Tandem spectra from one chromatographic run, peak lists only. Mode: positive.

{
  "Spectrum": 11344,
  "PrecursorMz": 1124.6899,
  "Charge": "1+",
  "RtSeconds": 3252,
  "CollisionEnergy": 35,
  "peak_list": {"864.568": 0.021, "994.608": 0.046, "995.599": 0.064, "1037.713": 0.023, "1038.665": 0.040, "1065.620": 0.640, "1066.632": 1.000, "1067.673": 0.051, "1095.651": 0.029, "1096.673": 0.032, "1105.620": 0.134, "1106.631": 0.241}
}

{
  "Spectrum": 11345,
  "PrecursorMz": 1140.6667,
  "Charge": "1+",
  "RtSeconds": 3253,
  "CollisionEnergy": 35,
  "peak_list": {"1010.573": 0.041, "1011.569": 0.036, "1053.620": 0.026, "1054.706": 0.035, "1081.601": 1.000, "1082.634": 0.976, "1083.698": 0.050, "1111.850": 0.030, "1112.777": 0.023, "1121.648": 0.395, "1122.656": 0.367}
}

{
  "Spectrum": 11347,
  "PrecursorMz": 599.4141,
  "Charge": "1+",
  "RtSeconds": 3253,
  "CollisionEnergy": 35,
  "peak_list": {"209.216": 0.153, "221.152": 0.636, "223.194": 0.106, "233.175": 0.106, "247.245": 0.152, "281.090": 0.109, "287.257": 0.107, "299.144": 0.169, "311.239": 0.131, "313.383": 0.114, "377.276": 0.099, "387.350": 0.127, "391.395": 0.243, "417.325": 0.107, "419.334": 0.105, "431.417": 0.243, "489.505": 0.113, "507.282": 1.000, "541.403": 0.106, "543.394": 0.112, "563.302": 0.173, "581.424": 0.818}
}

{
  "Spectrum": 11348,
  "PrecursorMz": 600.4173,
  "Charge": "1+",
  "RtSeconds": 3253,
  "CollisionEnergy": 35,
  "peak_list": {"209.237": 0.125, "221.175": 0.722, "223.282": 0.148, "233.176": 0.143, "247.260": 0.163, "281.292": 0.124, "287.321": 0.137, "299.293": 0.184, "365.269": 0.125, "377.458": 0.138, "391.332": 0.362, "419.321": 0.181, "431.307": 0.234, "441.365": 0.133, "507.319": 1.000, "508.331": 0.250, "541.292": 0.137, "543.386": 0.154, "563.404": 0.224, "564.454": 0.118, "581.388": 0.984, "582.363": 0.446}
}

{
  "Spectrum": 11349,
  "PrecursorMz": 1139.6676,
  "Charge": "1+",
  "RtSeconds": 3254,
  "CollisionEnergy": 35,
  "peak_list": {"1010.533": 0.042, "1053.550": 0.034, "1081.616": 1.000, "1082.639": 0.105, "1111.666": 0.024, "1121.616": 0.393, "1122.728": 0.048}
}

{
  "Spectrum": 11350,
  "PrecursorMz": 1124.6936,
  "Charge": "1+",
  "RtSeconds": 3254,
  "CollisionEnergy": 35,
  "peak_list": {"994.824": 0.051, "995.681": 0.067, "1037.667": 0.023, "1038.648": 0.036, "1065.656": 0.632, "1066.634": 1.000, "1067.610": 0.068, "1096.625": 0.035, "1105.669": 0.134, "1106.678": 0.249}
}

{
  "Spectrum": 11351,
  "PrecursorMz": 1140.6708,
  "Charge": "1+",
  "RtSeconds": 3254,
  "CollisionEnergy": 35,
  "peak_list": {"1010.632": 0.042, "1011.591": 0.035, "1053.581": 0.034, "1054.620": 0.038, "1081.593": 1.000, "1082.616": 0.835, "1083.727": 0.034, "1111.572": 0.031, "1112.643": 0.024, "1121.638": 0.388, "1122.637": 0.297}
}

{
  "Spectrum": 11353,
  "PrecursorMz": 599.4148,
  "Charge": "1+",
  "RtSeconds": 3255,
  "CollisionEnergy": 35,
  "peak_list": {"207.143": 0.107, "209.236": 0.146, "221.101": 0.695, "223.134": 0.175, "235.241": 0.115, "247.072": 0.195, "261.183": 0.095, "275.220": 0.097, "281.108": 0.115, "287.272": 0.096, "299.227": 0.233, "311.176": 0.094, "365.353": 0.093, "377.216": 0.136, "387.266": 0.169, "391.349": 0.241, "413.412": 0.147, "419.348": 0.164, "431.429": 0.226, "507.310": 1.000, "563.463": 0.172, "581.400": 0.803}
}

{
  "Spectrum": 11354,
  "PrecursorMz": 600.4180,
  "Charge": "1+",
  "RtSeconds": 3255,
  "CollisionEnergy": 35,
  "peak_list": {"207.172": 0.129, "209.240": 0.150, "221.165": 0.632, "223.115": 0.113, "233.254": 0.109, "247.260": 0.106, "275.234": 0.099, "287.254": 0.126, "299.187": 0.205, "365.362": 0.124, "377.312": 0.159, "387.370": 0.108, "391.292": 0.232, "419.376": 0.200, "431.354": 0.191, "441.260": 0.132, "507.326": 1.000, "508.336": 0.207, "543.426": 0.128, "563.345": 0.202, "581.383": 0.928, "582.390": 0.406}
}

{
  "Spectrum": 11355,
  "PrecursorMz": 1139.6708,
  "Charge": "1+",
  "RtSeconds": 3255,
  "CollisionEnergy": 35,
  "peak_list": {"1010.551": 0.039, "1053.586": 0.032, "1081.574": 1.000, "1082.678": 0.102, "1111.703": 0.027, "1121.652": 0.386, "1122.767": 0.037}
}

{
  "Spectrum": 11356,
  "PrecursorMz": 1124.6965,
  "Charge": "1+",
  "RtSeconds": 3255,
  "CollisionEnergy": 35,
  "peak_list": {"863.505": 0.021, "864.585": 0.021, "994.602": 0.053, "995.660": 0.076, "1038.616": 0.031, "1065.634": 0.511, "1066.616": 1.000, "1067.727": 0.052, "1095.671": 0.024, "1096.599": 0.035, "1105.625": 0.110, "1106.650": 0.271}
}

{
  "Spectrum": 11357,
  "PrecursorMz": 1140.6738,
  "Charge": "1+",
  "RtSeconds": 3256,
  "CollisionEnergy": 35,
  "peak_list": {"1010.494": 0.026, "1011.582": 0.040, "1053.657": 0.023, "1054.643": 0.030, "1081.613": 0.807, "1082.617": 1.000, "1083.590": 0.057, "1112.683": 0.027, "1121.606": 0.297, "1122.669": 0.429}
}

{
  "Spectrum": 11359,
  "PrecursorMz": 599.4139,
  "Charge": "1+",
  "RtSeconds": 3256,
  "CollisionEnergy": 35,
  "peak_list": {"207.229": 0.107, "209.104": 0.157, "221.212": 0.753, "223.277": 0.106, "233.230": 0.104, "281.202": 0.114, "289.349": 0.093, "291.253": 0.098, "299.180": 0.266, "365.311": 0.114, "373.412": 0.108, "377.315": 0.124, "387.236": 0.133, "391.242": 0.178, "419.352": 0.205, "431.312": 0.230, "441.457": 0.116, "489.556": 0.115, "507.285": 1.000, "543.286": 0.100, "563.271": 0.122, "581.421": 0.908}
}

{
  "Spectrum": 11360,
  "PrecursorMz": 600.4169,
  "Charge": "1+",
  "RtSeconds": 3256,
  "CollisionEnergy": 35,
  "peak_list": {"181.113": 0.112, "203.230": 0.097, "207.198": 0.150, "209.144": 0.140, "221.132": 0.630, "222.207": 0.130, "223.234": 0.103, "233.121": 0.103, "281.257": 0.115, "299.211": 0.155, "365.287": 0.098, "377.263": 0.154, "391.266": 0.185, "419.302": 0.204, "431.378": 0.203, "507.286": 0.900, "508.337": 0.324, "541.331": 0.097, "543.345": 0.123, "563.402": 0.172, "581.346": 1.000, "582.362": 0.465}
}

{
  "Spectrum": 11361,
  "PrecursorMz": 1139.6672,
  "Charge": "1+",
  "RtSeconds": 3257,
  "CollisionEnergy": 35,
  "peak_list": {"1010.538": 0.043, "1053.631": 0.030, "1081.559": 1.000, "1082.695": 0.098, "1111.604": 0.028, "1121.628": 0.368, "1122.706": 0.051}
}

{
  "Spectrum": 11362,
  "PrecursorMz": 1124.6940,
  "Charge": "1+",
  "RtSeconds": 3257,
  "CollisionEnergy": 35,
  "peak_list": {"994.644": 0.030, "995.676": 0.073, "1038.697": 0.039, "1062.667": 0.021, "1065.726": 0.432, "1066.665": 1.000, "1067.757": 0.067, "1096.585": 0.040, "1105.755": 0.091, "1106.672": 0.257, "1107.705": 0.020}
}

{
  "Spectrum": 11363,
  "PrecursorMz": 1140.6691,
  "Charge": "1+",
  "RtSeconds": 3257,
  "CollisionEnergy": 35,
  "peak_list": {"1010.519": 0.043, "1011.545": 0.033, "1053.698": 0.025, "1054.630": 0.031, "1081.646": 0.792, "1082.599": 1.000, "1083.653": 0.044, "1111.825": 0.032, "1121.683": 0.298, "1122.643": 0.387}
}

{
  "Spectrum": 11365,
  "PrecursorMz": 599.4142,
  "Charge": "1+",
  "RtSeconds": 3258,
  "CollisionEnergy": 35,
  "peak_list": {"181.149": 0.091, "203.180": 0.088, "209.086": 0.149, "221.032": 0.480, "223.248": 0.106, "235.283": 0.077, "237.187": 0.076, "247.137": 0.080, "261.314": 0.085, "273.219": 0.079, "281.249": 0.115, "299.189": 0.209, "365.347": 0.118, "373.201": 0.124, "377.167": 0.093, "387.279": 0.116, "391.250": 0.207, "419.380": 0.137, "431.337": 0.164, "507.314": 1.000, "563.424": 0.128, "581.393": 0.695}
}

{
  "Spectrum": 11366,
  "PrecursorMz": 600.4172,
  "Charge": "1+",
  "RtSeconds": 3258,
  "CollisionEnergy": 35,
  "peak_list": {"207.208": 0.121, "209.210": 0.147, "221.126": 0.585, "222.206": 0.095, "223.246": 0.105, "233.245": 0.098, "247.258": 0.101, "281.180": 0.110, "299.129": 0.199, "365.328": 0.127, "373.326": 0.113, "377.289": 0.153, "391.359": 0.197, "419.247": 0.186, "431.402": 0.167, "441.427": 0.105, "507.353": 0.895, "508.449": 0.192, "543.373": 0.098, "563.393": 0.193, "581.393": 1.000, "582.466": 0.443}
}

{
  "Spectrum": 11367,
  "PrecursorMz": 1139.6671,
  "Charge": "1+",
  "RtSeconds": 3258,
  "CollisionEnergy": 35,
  "peak_list": {"1010.523": 0.040, "1053.694": 0.026, "1081.619": 1.000, "1082.591": 0.080, "1111.617": 0.026, "1121.584": 0.366, "1122.648": 0.045}
}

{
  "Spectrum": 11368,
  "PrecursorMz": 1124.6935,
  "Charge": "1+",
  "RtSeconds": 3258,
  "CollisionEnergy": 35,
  "peak_list": {"863.441": 0.025, "994.570": 0.062, "995.586": 0.070, "1037.642": 0.022, "1038.632": 0.036, "1065.653": 0.779, "1066.618": 1.000, "1067.629": 0.059, "1095.663": 0.031, "1096.644": 0.042, "1105.657": 0.173, "1106.656": 0.259}
}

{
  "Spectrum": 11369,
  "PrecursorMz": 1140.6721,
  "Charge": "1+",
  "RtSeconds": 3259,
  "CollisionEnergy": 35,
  "peak_list": {"1010.517": 0.035, "1011.663": 0.033, "1053.718": 0.036, "1054.603": 0.044, "1081.624": 0.876, "1082.617": 1.000, "1083.621": 0.065, "1111.504": 0.020, "1112.676": 0.032, "1121.592": 0.347, "1122.596": 0.408, "1123.607": 0.033}
}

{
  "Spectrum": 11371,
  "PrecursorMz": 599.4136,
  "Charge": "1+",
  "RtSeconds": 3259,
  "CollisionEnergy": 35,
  "peak_list": {"197.079": 0.064, "203.188": 0.074, "207.231": 0.075, "209.233": 0.107, "221.217": 0.568, "247.264": 0.083, "263.256": 0.069, "281.225": 0.095, "285.093": 0.087, "287.319": 0.086, "299.344": 0.119, "313.271": 0.080, "373.198": 0.087, "377.378": 0.091, "387.321": 0.113, "391.363": 0.188, "419.348": 0.120, "431.333": 0.106, "441.230": 0.139, "507.375": 1.000, "563.443": 0.161, "581.375": 0.689}
}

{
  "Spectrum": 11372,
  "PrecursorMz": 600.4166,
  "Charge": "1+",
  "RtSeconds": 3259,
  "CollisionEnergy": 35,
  "peak_list": {"207.231": 0.123, "209.160": 0.133, "221.183": 0.532, "222.138": 0.089, "247.145": 0.103, "251.248": 0.093, "281.277": 0.125, "287.246": 0.091, "299.204": 0.192, "365.281": 0.115, "377.276": 0.147, "387.286": 0.092, "391.304": 0.172, "419.332": 0.172, "431.319": 0.126, "489.331": 0.095, "507.272": 0.865, "508.372": 0.289, "543.347": 0.135, "563.390": 0.194, "581.392": 1.000, "582.394": 0.382}
}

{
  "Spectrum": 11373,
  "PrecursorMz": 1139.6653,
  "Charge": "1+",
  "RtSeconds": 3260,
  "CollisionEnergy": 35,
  "peak_list": {"1010.524": 0.029, "1053.593": 0.030, "1081.613": 1.000, "1082.710": 0.083, "1111.676": 0.027, "1121.672": 0.378, "1122.670": 0.039}
}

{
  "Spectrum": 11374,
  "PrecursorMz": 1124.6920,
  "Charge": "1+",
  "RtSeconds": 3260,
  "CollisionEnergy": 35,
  "peak_list": {"864.615": 0.021, "994.533": 0.029, "995.570": 0.076, "1038.674": 0.039, "1065.665": 0.389, "1066.664": 1.000, "1067.602": 0.062, "1096.703": 0.033, "1105.639": 0.081, "1106.683": 0.256}
}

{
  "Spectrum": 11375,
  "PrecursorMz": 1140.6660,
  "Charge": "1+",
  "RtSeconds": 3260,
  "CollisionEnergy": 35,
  "peak_list": {"1010.527": 0.042, "1011.569": 0.029, "1053.607": 0.029, "1054.605": 0.022, "1081.658": 1.000, "1082.614": 0.728, "1083.686": 0.040, "1111.608": 0.034, "1112.628": 0.027, "1121.598": 0.394, "1122.607": 0.298}
}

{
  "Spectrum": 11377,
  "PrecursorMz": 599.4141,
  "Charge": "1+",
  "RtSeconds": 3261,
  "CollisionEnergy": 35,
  "peak_list": {"197.152": 0.066, "209.198": 0.096, "221.179": 0.462, "223.167": 0.091, "233.051": 0.070, "273.288": 0.069, "275.262": 0.091, "281.186": 0.085, "299.231": 0.155, "313.295": 0.087, "373.330": 0.087, "377.317": 0.089, "387.249": 0.082, "391.357": 0.171, "419.346": 0.122, "431.406": 0.120, "441.385": 0.109, "489.371": 0.078, "507.430": 1.000, "543.316": 0.072, "563.347": 0.112, "581.368": 0.580}
}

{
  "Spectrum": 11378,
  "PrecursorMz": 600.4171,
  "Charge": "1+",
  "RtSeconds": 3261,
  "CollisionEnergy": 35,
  "peak_list": {"203.251": 0.107, "207.145": 0.109, "209.133": 0.150, "221.085": 0.599, "233.296": 0.107, "247.272": 0.100, "281.286": 0.161, "299.275": 0.150, "365.239": 0.106, "373.247": 0.097, "377.256": 0.132, "387.374": 0.105, "391.304": 0.211, "419.365": 0.177, "431.360": 0.154, "441.169": 0.103, "507.345": 1.000, "508.348": 0.385, "543.406": 0.115, "563.403": 0.140, "581.395": 0.867, "582.444": 0.249}
}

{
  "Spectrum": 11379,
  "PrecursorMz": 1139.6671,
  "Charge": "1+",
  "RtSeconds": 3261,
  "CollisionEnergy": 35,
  "peak_list": {"914.462": 0.020, "1010.443": 0.041, "1053.634": 0.034, "1081.603": 1.000, "1082.645": 0.089, "1111.642": 0.029, "1121.606": 0.425, "1122.652": 0.032}
}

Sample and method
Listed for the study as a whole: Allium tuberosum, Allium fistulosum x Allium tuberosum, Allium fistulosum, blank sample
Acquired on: LTQ-FT (Thermo Fisher Scientific)
Sample: tissue: leaf; organism: Allium tuberosum; cultivar: Kinumidori
Title: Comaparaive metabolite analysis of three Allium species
